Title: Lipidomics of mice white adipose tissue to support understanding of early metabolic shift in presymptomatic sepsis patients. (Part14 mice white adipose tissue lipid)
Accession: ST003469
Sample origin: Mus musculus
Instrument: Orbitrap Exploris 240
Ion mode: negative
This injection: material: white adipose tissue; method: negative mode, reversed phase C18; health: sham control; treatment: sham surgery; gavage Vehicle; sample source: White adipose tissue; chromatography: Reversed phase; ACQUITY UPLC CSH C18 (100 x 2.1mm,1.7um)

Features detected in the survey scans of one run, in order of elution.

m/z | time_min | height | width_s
339.056 | 0.76 | 2.7e5 | 5
502.859 | 0.76 | 2.6e5 | 36
339.992 | 0.76 | 2.5e5 | 4
384.949 | 0.76 | 2.4e5 | 6
201.071 | 0.76 | 2.4e5 | 6
338.060 | 0.76 | 2.0e5 | 5
382.949 | 0.76 | 1.5e5 | 7
670.252 | 0.76 | 1.4e5 | 3
310.870 | 0.76 | 1.4e5 | 6
375.024 | 0.76 | 1.4e5 | 5
431.026 | 0.77 | 1.1e6 | 6
327.034 | 0.77 | 7.3e5 | 5
377.946 | 0.77 | 7.0e5 | 5
449.951 | 0.77 | 6.4e5 | 6
405.010 | 0.77 | 6.3e5 | 4
321.982 | 0.77 | 5.6e5 | 4
399.035 | 0.77 | 5.5e5 | 6
240.059 | 0.77 | 5.2e5 | 5
226.007 | 0.77 | 3.6e5 | 3
434.872 | 0.77 | 3.2e5 | 45
451.948 | 0.77 | 3.1e5 | 6
404.150 | 0.77 | 2.6e5 | 5
227.005 | 0.77 | 2.6e5 | 3
476.011 | 0.77 | 2.5e5 | 5
441.940 | 0.77 | 2.4e5 | 5
322.983 | 0.77 | 2.2e5 | 3
369.080 | 0.77 | 1.9e5 | 4
227.495 | 0.77 | 1.3e5 | 11
367.918 | 0.78 | 9.6e5 | 6
396.959 | 0.78 | 6.0e5 | 5
386.931 | 0.78 | 5.1e5 | 5
451.969 | 0.78 | 4.0e5 | 5
400.972 | 0.78 | 3.1e5 | 5
570.847 | 0.78 | 2.8e5 | 12
513.940 | 0.78 | 2.4e5 | 9
329.964 | 0.78 | 2.3e5 | 5
390.943 | 0.78 | 1.7e5 | 5
388.005 | 0.78 | 1.5e5 | 5
265.148 | 0.79 | 4.0e5 | 4
361.929 | 0.79 | 3.5e5 | 5
330.953 | 0.79 | 2.9e5 | 5
388.927 | 0.79 | 2.4e5 | 3
518.058 | 0.79 | 2.1e5 | 4
297.153 | 0.80 | 5.4e5 | 5
230.766 | 0.80 | 2.0e5 | 51
444.988 | 0.80 | 1.5e5 | 4
682.055 | 0.81 | 4.2e5 | 5
565.012 | 0.81 | 1.5e5 | 7
427.990 | 0.81 | 1.4e5 | 8
818.110 | 0.82 | 1.1e6 | 3
399.901 | 0.82 | 1.1e6 | 4
415.086 | 0.82 | 5.8e5 | 4
612.024 | 0.82 | 5.7e5 | 3
622.052 | 0.82 | 4.7e5 | 3
283.066 | 0.82 | 4.4e5 | 3
407.933 | 0.82 | 3.9e5 | 4
434.010 | 0.82 | 3.5e5 | 4
607.986 | 0.82 | 3.3e5 | 3
445.041 | 0.82 | 2.4e5 | 4
596.053 | 0.82 | 2.2e5 | 3
367.987 | 0.82 | 1.9e5 | 3
436.008 | 0.82 | 1.6e5 | 4
567.100 | 0.82 | 1.4e5 | 3
489.829 | 0.82 | 1.3e5 | 34
603.991 | 0.84 | 1.1e6 | 3
477.964 | 0.84 | 1.0e6 | 7
371.066 | 0.84 | 7.9e5 | 4
391.963 | 0.84 | 6.5e5 | 4
451.016 | 0.84 | 6.4e5 | 3
285.065 | 0.84 | 6.3e5 | 3
413.923 | 0.84 | 5.7e5 | 4
401.993 | 0.84 | 5.3e5 | 5
403.895 | 0.84 | 4.6e5 | 4
469.941 | 0.84 | 4.0e5 | 3
444.040 | 0.84 | 2.9e5 | 3
417.961 | 0.84 | 2.7e5 | 8
459.912 | 0.84 | 2.4e5 | 3
461.910 | 0.84 | 1.9e5 | 4
471.938 | 0.84 | 1.9e5 | 3
637.026 | 0.84 | 1.9e5 | 3
423.982 | 0.84 | 1.3e5 | 3
530.086 | 0.85 | 8.7e5 | 3
459.039 | 0.85 | 8.6e5 | 8
487.993 | 0.85 | 7.9e5 | 7
540.115 | 0.85 | 6.6e5 | 2
511.162 | 0.85 | 5.2e5 | 3
532.084 | 0.85 | 4.4e5 | 3
417.046 | 0.85 | 3.4e5 | 3
469.022 | 0.85 | 3.1e5 | 3
683.055 | 0.85 | 2.2e5 | 5
325.996 | 0.86 | 8.3e5 | 3
336.025 | 0.86 | 7.0e5 | 3
327.993 | 0.86 | 4.8e5 | 3
346.054 | 0.86 | 2.7e5 | 3
414.995 | 0.86 | 2.6e5 | 4
338.022 | 0.86 | 2.0e5 | 3
494.109 | 0.86 | 1.7e5 | 3
309.174 | 0.87 | 2.3e5 | 3
311.169 | 0.88 | 9.9e5 | 5
642.033 | 0.88 | 7.3e5 | 3
623.109 | 0.88 | 4.9e5 | 2
568.128 | 0.88 | 4.2e5 | 3
461.037 | 0.88 | 1.9e5 | 8
650.066 | 0.88 | 1.7e5 | 3
604.105 | 0.88 | 1.6e5 | 3
451.966 | 0.89 | 1.0e6 | 4
445.976 | 0.89 | 8.8e5 | 4
313.078 | 0.89 | 8.0e5 | 3
299.026 | 0.89 | 7.1e5 | 5
456.005 | 0.89 | 6.8e5 | 4
507.983 | 0.89 | 5.9e5 | 3
525.988 | 0.89 | 4.7e5 | 4
497.954 | 0.89 | 4.5e5 | 4
460.950 | 0.89 | 4.4e5 | 4
297.047 | 0.89 | 4.3e5 | 5
421.226 | 0.89 | 3.8e5 | 3
473.054 | 0.89 | 3.4e5 | 4
474.991 | 0.89 | 3.3e5 | 3
460.040 | 0.89 | 3.1e5 | 8
716.053 | 0.89 | 2.9e5 | 3
678.080 | 0.89 | 2.7e5 | 3
401.052 | 0.89 | 2.6e5 | 3
651.122 | 0.89 | 2.6e5 | 4
756.074 | 0.89 | 2.4e5 | 3
697.127 | 0.89 | 2.3e5 | 3
479.030 | 0.89 | 2.3e5 | 3
433.042 | 0.89 | 2.2e5 | 3
472.054 | 0.89 | 1.9e5 | 4
403.048 | 0.89 | 1.6e5 | 3
413.003 | 0.89 | 1.4e5 | 3
606.057 | 0.90 | 7.6e5 | 3
470.978 | 0.90 | 6.8e5 | 4
740.041 | 0.90 | 3.8e5 | 3
515.959 | 0.90 | 3.4e5 | 3
497.034 | 0.90 | 2.8e5 | 4
445.060 | 0.90 | 2.3e5 | 3
535.019 | 0.90 | 2.1e5 | 5
396.001 | 0.90 | 1.9e5 | 3
491.979 | 0.90 | 1.5e5 | 3
502.008 | 0.90 | 1.3e5 | 3
489.014 | 0.91 | 4.4e5 | 4
667.060 | 0.91 | 4.3e5 | 5
497.910 | 0.91 | 1.7e5 | 4
209.013 | 0.92 | 7.9e5 | 3
666.059 | 0.92 | 6.0e5 | 3
210.012 | 0.92 | 1.5e5 | 3
423.927 | 0.93 | 1.0e6 | 3
427.921 | 0.93 | 1.7e5 | 3
431.961 | 0.93 | 1.6e5 | 3
491.998 | 0.96 | 1.7e5 | 4
473.073 | 0.97 | 1.7e5 | 5
225.025 | 0.98 | 2.2e5 | 5
293.179 | 0.98 | 1.6e5 | 3
325.184 | 0.99 | 7.5e5 | 6
402.974 | 0.99 | 1.5e5 | 6
233.155 | 1.00 | 1.5e5 | 5
239.949 | 1.00 | 1.2e5 | 10
517.968 | 1.01 | 6.5e5 | 3
499.907 | 1.01 | 6.2e5 | 3
551.983 | 1.01 | 4.0e5 | 6
562.012 | 1.01 | 3.7e5 | 5
740.042 | 1.01 | 1.6e5 | 3
225.897 | 1.01 | 1.5e5 | 13
741.043 | 1.01 | 1.4e5 | 3
519.006 | 1.01 | 1.4e5 | 7
359.083 | 1.02 | 2.0e5 | 7
716.052 | 1.02 | 1.4e5 | 3
209.834 | 1.02 | 1.2e5 | 10
489.049 | 1.03 | 2.9e5 | 5
518.003 | 1.03 | 1.4e5 | 3
493.923 | 1.03 | 1.4e5 | 3
219.845 | 1.04 | 4.9e5 | 10
221.842 | 1.04 | 3.3e5 | 10
475.053 | 1.04 | 2.5e5 | 3
565.012 | 1.04 | 1.7e5 | 7
524.278 | 1.05 | 3.0e5 | 3
757.073 | 1.05 | 2.4e5 | 3
533.998 | 1.06 | 8.2e5 | 2
517.934 | 1.06 | 6.3e5 | 3
588.330 | 1.06 | 4.2e5 | 5
527.964 | 1.06 | 2.5e5 | 3
871.047 | 1.06 | 2.1e5 | 2
573.032 | 1.06 | 2.0e5 | 3
477.050 | 1.06 | 2.0e5 | 3
804.118 | 1.06 | 1.9e5 | 3
425.053 | 1.07 | 7.8e5 | 3
203.087 | 1.07 | 6.2e5 | 5
801.140 | 1.07 | 4.6e5 | 3
203.074 | 1.07 | 3.0e5 | 3
754.094 | 1.07 | 2.8e5 | 3
818.042 | 1.07 | 2.6e5 | 3
614.020 | 1.07 | 1.7e5 | 5
576.027 | 1.07 | 1.3e5 | 5
864.089 | 1.09 | 1.1e6 | 3
519.995 | 1.09 | 1.0e6 | 5
814.061 | 1.09 | 9.5e5 | 3
530.024 | 1.09 | 9.1e5 | 4
571.973 | 1.09 | 8.3e5 | 5
845.164 | 1.09 | 7.5e5 | 3
582.002 | 1.09 | 7.4e5 | 4
846.165 | 1.09 | 6.9e5 | 3
547.073 | 1.09 | 6.2e5 | 3
534.969 | 1.09 | 5.2e5 | 4
509.965 | 1.09 | 5.1e5 | 4
826.117 | 1.09 | 3.7e5 | 3
553.049 | 1.09 | 3.4e5 | 3
475.071 | 1.09 | 3.1e5 | 4
549.010 | 1.09 | 2.8e5 | 5
519.078 | 1.09 | 2.4e5 | 5
500.908 | 1.09 | 2.4e5 | 5
546.073 | 1.09 | 2.3e5 | 4
201.071 | 1.09 | 1.8e5 | 4
517.970 | 1.10 | 6.7e5 | 4
497.910 | 1.10 | 6.5e5 | 4
544.997 | 1.10 | 6.3e5 | 4
552.273 | 1.10 | 5.6e5 | 3
600.008 | 1.10 | 4.6e5 | 5
571.054 | 1.10 | 3.8e5 | 5
589.979 | 1.10 | 3.2e5 | 5
477.068 | 1.10 | 2.6e5 | 4
549.937 | 1.10 | 2.5e5 | 5
547.939 | 1.10 | 2.5e5 | 5
565.998 | 1.10 | 1.8e5 | 5
501.904 | 1.10 | 1.5e5 | 9
550.937 | 1.10 | 1.5e5 | 3
555.970 | 1.10 | 1.5e5 | 5
560.981 | 1.10 | 1.3e5 | 3
221.155 | 1.11 | 6.0e5 | 3
500.278 | 1.11 | 5.1e5 | 3
538.981 | 1.11 | 1.9e5 | 4
850.038 | 1.11 | 1.8e5 | 3
339.200 | 1.12 | 3.7e5 | 7
419.051 | 1.12 | 2.4e5 | 3
860.066 | 1.12 | 1.4e5 | 2
543.915 | 1.13 | 1.5e5 | 3
553.945 | 1.13 | 1.4e5 | 3
476.278 | 1.14 | 4.9e5 | 3
551.983 | 1.14 | 3.3e5 | 7
562.012 | 1.14 | 3.0e5 | 6
533.058 | 1.14 | 2.9e5 | 7
553.981 | 1.14 | 2.0e5 | 7
528.273 | 1.15 | 8.7e5 | 3
609.038 | 1.17 | 6.5e5 | 3
617.934 | 1.17 | 2.8e5 | 3
627.963 | 1.17 | 1.7e5 | 3
205.840 | 1.18 | 3.9e5 | 17
229.921 | 1.20 | 1.7e5 | 29
504.273 | 1.20 | 1.5e5 | 3
256.955 | 1.22 | 5.8e5 | 20
297.047 | 1.23 | 2.4e5 | 4
229.874 | 1.23 | 2.0e5 | 18
257.819 | 1.23 | 1.3e5 | 17
446.385 | 1.24 | 5.4e5 | 4
341.049 | 1.24 | 2.9e5 | 18
626.002 | 1.24 | 2.5e5 | 5
636.031 | 1.24 | 2.3e5 | 4
607.077 | 1.24 | 2.0e5 | 5
502.138 | 1.24 | 1.2e5 | 16
210.950 | 1.26 | 7.0e5 | 20
215.868 | 1.26 | 3.4e5 | 18
225.897 | 1.26 | 1.8e5 | 18
518.004 | 1.27 | 1.0e6 | 4
497.946 | 1.27 | 8.2e5 | 4
283.031 | 1.27 | 4.2e5 | 4
501.940 | 1.27 | 2.0e5 | 4
505.980 | 1.27 | 1.4e5 | 4
221.842 | 1.28 | 3.9e5 | 18
563.033 | 1.28 | 3.8e5 | 4
571.929 | 1.28 | 2.0e5 | 4
217.866 | 1.30 | 2.4e5 | 18
489.277 | 1.30 | 1.4e5 | 3
219.845 | 1.31 | 5.8e5 | 18
207.837 | 1.31 | 3.9e5 | 17
473.282 | 1.31 | 2.9e5 | 4
209.834 | 1.31 | 1.5e5 | 17
255.822 | 1.32 | 1.3e5 | 17
231.918 | 1.32 | 1.2e5 | 17
239.949 | 1.33 | 1.5e5 | 18
587.960 | 1.35 | 1.1e6 | 3
417.135 | 1.35 | 4.7e5 | 3
436.060 | 1.35 | 4.2e5 | 3
499.072 | 1.35 | 3.8e5 | 3
426.031 | 1.35 | 3.4e5 | 3
591.954 | 1.35 | 3.2e5 | 3
463.095 | 1.35 | 3.0e5 | 3
904.110 | 1.35 | 2.4e5 | 3
446.088 | 1.35 | 1.6e5 | 3
530.024 | 1.35 | 1.5e5 | 5
549.988 | 1.35 | 1.4e5 | 3
562.012 | 1.36 | 1.1e6 | 3
579.064 | 1.36 | 6.0e5 | 3
597.988 | 1.36 | 3.7e5 | 3
298.047 | 1.36 | 3.6e5 | 7
519.995 | 1.36 | 3.2e5 | 6
544.997 | 1.36 | 2.2e5 | 5
582.000 | 1.36 | 1.7e5 | 4
563.067 | 1.36 | 1.5e5 | 4
207.976 | 1.36 | 1.5e5 | 34
534.968 | 1.36 | 1.5e5 | 5
515.956 | 1.37 | 5.1e5 | 5
571.972 | 1.37 | 1.9e5 | 5
828.113 | 1.37 | 1.9e5 | 5
575.923 | 1.39 | 4.1e5 | 3
549.014 | 1.39 | 1.3e5 | 5
902.131 | 1.41 | 4.8e5 | 3
226.007 | 1.41 | 1.4e5 | 3
365.884 | 1.41 | 1.2e5 | 37
225.008 | 1.42 | 1.0e6 | 4
962.098 | 1.42 | 3.9e5 | 3
904.131 | 1.42 | 3.0e5 | 4
299.043 | 1.42 | 2.6e5 | 7
665.995 | 1.42 | 2.3e5 | 6
664.998 | 1.42 | 1.8e5 | 6
478.294 | 1.42 | 1.8e5 | 3
203.087 | 1.43 | 9.4e5 | 4
656.021 | 1.43 | 8.3e5 | 5
627.067 | 1.43 | 6.3e5 | 5
621.092 | 1.43 | 6.1e5 | 6
604.042 | 1.43 | 5.9e5 | 6
549.091 | 1.43 | 3.7e5 | 5
674.026 | 1.43 | 3.7e5 | 6
593.097 | 1.43 | 3.1e5 | 5
1438.273 | 1.43 | 2.8e5 | 3
572.384 | 1.43 | 2.8e5 | 3
640.017 | 1.43 | 2.6e5 | 5
551.012 | 1.43 | 2.3e5 | 4
602.005 | 1.43 | 2.3e5 | 6
635.001 | 1.43 | 2.0e5 | 3
703.348 | 1.43 | 1.9e5 | 5
201.071 | 1.43 | 1.8e5 | 5
641.377 | 1.43 | 1.7e5 | 5
688.039 | 1.43 | 1.6e5 | 5
645.992 | 1.44 | 1.0e6 | 5
509.100 | 1.44 | 9.5e5 | 3
241.056 | 1.44 | 9.2e5 | 3
225.025 | 1.44 | 9.0e5 | 4
974.154 | 1.44 | 7.5e5 | 3
497.093 | 1.44 | 7.4e5 | 4
619.016 | 1.44 | 4.7e5 | 6
551.087 | 1.44 | 4.4e5 | 5
487.112 | 1.44 | 4.3e5 | 3
566.346 | 1.44 | 4.1e5 | 5
507.121 | 1.44 | 4.0e5 | 3
1441.274 | 1.44 | 3.7e5 | 3
625.952 | 1.44 | 3.7e5 | 6
561.040 | 1.44 | 3.0e5 | 3
533.118 | 1.44 | 2.8e5 | 4
623.029 | 1.44 | 2.8e5 | 6
203.074 | 1.44 | 2.3e5 | 5
1020.158 | 1.44 | 2.1e5 | 3
594.098 | 1.44 | 2.0e5 | 4
1036.134 | 1.44 | 1.8e5 | 5
1010.131 | 1.44 | 1.8e5 | 4
445.084 | 1.44 | 1.8e5 | 4
544.039 | 1.44 | 1.7e5 | 3
526.090 | 1.44 | 1.5e5 | 6
227.495 | 1.44 | 1.5e5 | 6
594.014 | 1.45 | 9.5e5 | 6
583.985 | 1.45 | 4.9e5 | 6
622.958 | 1.45 | 3.2e5 | 6
663.998 | 1.45 | 3.2e5 | 6
620.092 | 1.45 | 3.1e5 | 6
629.989 | 1.45 | 2.5e5 | 5
612.999 | 1.45 | 1.8e5 | 6
1035.131 | 1.45 | 1.6e5 | 3
608.988 | 1.46 | 6.1e5 | 6
645.073 | 1.46 | 4.4e5 | 6
629.066 | 1.46 | 1.6e5 | 5
689.040 | 1.46 | 1.4e5 | 5
642.014 | 1.46 | 1.2e5 | 5
623.955 | 1.47 | 7.3e5 | 6
621.957 | 1.48 | 5.9e5 | 6
627.949 | 1.48 | 1.2e5 | 6
485.338 | 1.49 | 9.2e5 | 3
478.294 | 1.50 | 2.6e5 | 3
506.289 | 1.50 | 1.6e5 | 3
678.978 | 1.51 | 6.0e5 | 4
677.981 | 1.51 | 1.5e5 | 3
563.033 | 1.53 | 1.1e6 | 5
462.080 | 1.53 | 8.7e5 | 3
591.987 | 1.53 | 8.5e5 | 3
447.064 | 1.53 | 4.7e5 | 4
225.008 | 1.53 | 4.4e5 | 3
493.242 | 1.53 | 2.5e5 | 32
466.074 | 1.53 | 2.2e5 | 3
666.005 | 1.53 | 1.9e5 | 3
417.207 | 1.53 | 1.9e5 | 3
436.132 | 1.53 | 1.7e5 | 3
430.096 | 1.53 | 1.5e5 | 3
637.052 | 1.54 | 4.7e5 | 3
655.977 | 1.54 | 4.1e5 | 4
433.103 | 1.54 | 1.8e5 | 5
567.996 | 1.54 | 1.3e5 | 5
549.070 | 1.55 | 2.5e5 | 5
573.926 | 1.55 | 2.4e5 | 6
653.085 | 1.55 | 2.2e5 | 5
645.948 | 1.55 | 2.1e5 | 4
572.929 | 1.55 | 1.3e5 | 7
627.982 | 1.56 | 5.0e5 | 3
609.060 | 1.56 | 4.2e5 | 3
